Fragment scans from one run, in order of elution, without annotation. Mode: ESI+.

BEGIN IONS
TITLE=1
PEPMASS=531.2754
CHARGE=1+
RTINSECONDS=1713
69.032 8
83.091 6
85.025 21
89.056 9
91.052 11
95.046 3
111.040 9
115.978 4
119.087 100
133.065 20
149.090 5
161.103 8
263.121 6
END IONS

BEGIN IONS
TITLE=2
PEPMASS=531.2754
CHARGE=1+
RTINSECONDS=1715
81.033 3
81.072 7
83.044 4
85.029 6
91.053 6
111.042 3
119.085 100
129.053 6
133.066 13
157.099 5
158.066 10
171.124 9
END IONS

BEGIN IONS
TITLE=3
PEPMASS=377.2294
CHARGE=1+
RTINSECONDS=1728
57.071 100
156.143 18
302.188 23
END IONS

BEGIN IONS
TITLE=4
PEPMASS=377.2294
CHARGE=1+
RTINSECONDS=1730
57.070 100
145.043 13
156.138 33
END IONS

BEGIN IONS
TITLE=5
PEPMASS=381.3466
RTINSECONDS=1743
67.297 13
100.076 100
101.132 12
END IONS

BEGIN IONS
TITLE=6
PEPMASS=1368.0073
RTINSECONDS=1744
67.054 100
71.089 83
81.068 21
83.086 41
95.088 37
111.115 45
137.126 17
147.113 7
165.072 11
243.230 15
251.240 5
299.266 13
300.263 36
325.276 28
533.486 23
537.490 36
537.606 29
549.478 46
550.816 11
561.482 23
563.489 23
END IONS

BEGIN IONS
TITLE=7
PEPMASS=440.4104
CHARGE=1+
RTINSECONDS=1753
85.062 30
95.090 7
102.089 24
123.112 21
283.264 100
300.284 5
340.325 85
341.315 8
END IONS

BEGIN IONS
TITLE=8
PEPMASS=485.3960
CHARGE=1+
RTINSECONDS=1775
64.032 5
95.083 68
100.077 100
101.015 6
256.753 8
END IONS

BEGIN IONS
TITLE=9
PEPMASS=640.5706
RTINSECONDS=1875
70.068 33
71.082 40
115.083 100
116.070 22
163.972 3
250.254 33
266.257 5
END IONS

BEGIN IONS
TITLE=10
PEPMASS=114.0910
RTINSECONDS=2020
55.054 19
74.098 9
114.091 100
END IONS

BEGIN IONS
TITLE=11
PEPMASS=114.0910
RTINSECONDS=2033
74.097 80
114.092 100
END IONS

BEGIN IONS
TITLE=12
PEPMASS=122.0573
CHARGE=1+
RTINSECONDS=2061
80.050 100
80.940 37
103.957 94
104.034 9
END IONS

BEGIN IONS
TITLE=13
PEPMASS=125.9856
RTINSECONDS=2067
84.426 5
84.960 100
85.365 6
89.937 18
97.933 17
END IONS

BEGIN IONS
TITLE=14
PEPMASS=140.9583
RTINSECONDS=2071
72.937 100
81.933 10
96.976 7
97.062 5
99.932 7
100.076 94
108.964 5
112.088 8
113.959 11
122.958 3
END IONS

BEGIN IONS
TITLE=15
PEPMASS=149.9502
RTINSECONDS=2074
88.013 34
90.939 17
131.928 31
132.004 100
END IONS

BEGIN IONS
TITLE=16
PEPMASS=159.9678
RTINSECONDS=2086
56.943 51
72.934 7
96.936 24
97.969 100
99.934 4
100.933 5
141.959 4
END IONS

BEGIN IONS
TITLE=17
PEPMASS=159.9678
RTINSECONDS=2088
55.932 10
56.942 48
96.909 5
97.970 100
100.931 11
114.983 5
END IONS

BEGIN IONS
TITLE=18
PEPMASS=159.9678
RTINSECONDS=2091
56.942 71
97.969 100
100.929 39
114.966 15
115.978 15
141.948 3
END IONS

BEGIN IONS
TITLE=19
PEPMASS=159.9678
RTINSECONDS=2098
56.942 25
72.936 5
97.968 100
100.929 26
113.964 12
END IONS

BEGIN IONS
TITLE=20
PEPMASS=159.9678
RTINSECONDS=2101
55.931 3
56.939 6
96.957 6
97.969 100
98.067 3
99.937 13
100.931 14
114.947 5
END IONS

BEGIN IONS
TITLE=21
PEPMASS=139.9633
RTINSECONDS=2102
54.948 17
55.053 81
81.073 71
81.940 17
83.051 9
84.031 100
98.958 11
122.062 18
END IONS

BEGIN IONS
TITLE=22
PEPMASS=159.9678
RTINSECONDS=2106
55.937 10
56.942 51
74.963 5
97.968 100
100.933 7
113.963 6
115.978 8
END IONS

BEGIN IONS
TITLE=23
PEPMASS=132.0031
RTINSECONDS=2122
67.935 57
88.014 15
90.905 100
114.095 33
END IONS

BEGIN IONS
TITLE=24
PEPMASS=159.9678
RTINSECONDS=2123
56.941 19
72.938 18
97.969 100
100.930 16
113.959 48
141.955 16
END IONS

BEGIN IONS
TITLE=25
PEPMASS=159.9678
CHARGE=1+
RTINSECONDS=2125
55.931 7
56.944 100
72.940 18
74.953 12
97.969 80
100.934 26
END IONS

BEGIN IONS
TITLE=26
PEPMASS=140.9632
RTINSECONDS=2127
54.949 9
56.943 14
72.935 67
95.096 62
96.968 69
113.966 100
END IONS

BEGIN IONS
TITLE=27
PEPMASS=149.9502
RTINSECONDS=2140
60.984 24
62.986 20
71.988 4
88.019 5
90.910 33
90.977 22
98.956 13
104.953 21
108.991 15
110.951 12
113.928 18
131.050 7
131.925 5
132.001 100
END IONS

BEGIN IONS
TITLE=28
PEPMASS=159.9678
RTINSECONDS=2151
56.941 21
57.018 5
97.970 100
98.018 5
99.002 3
100.931 33
142.058 5
END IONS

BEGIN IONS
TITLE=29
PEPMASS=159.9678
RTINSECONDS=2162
56.943 44
97.969 100
100.932 3
101.932 45
141.957 13
END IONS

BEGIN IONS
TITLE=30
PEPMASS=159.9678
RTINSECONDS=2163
55.934 7
56.940 24
74.957 24
79.058 16
97.967 100
100.932 37
101.045 7
END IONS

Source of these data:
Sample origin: Streptomyces sp.
Mass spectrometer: 6530A Q-TOF LC/MS
This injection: latitude and longitude as deposited: 18.06 N, 89.48 W; strain: KL111A
Project: Mexican Actinobacterial Isolates
Repository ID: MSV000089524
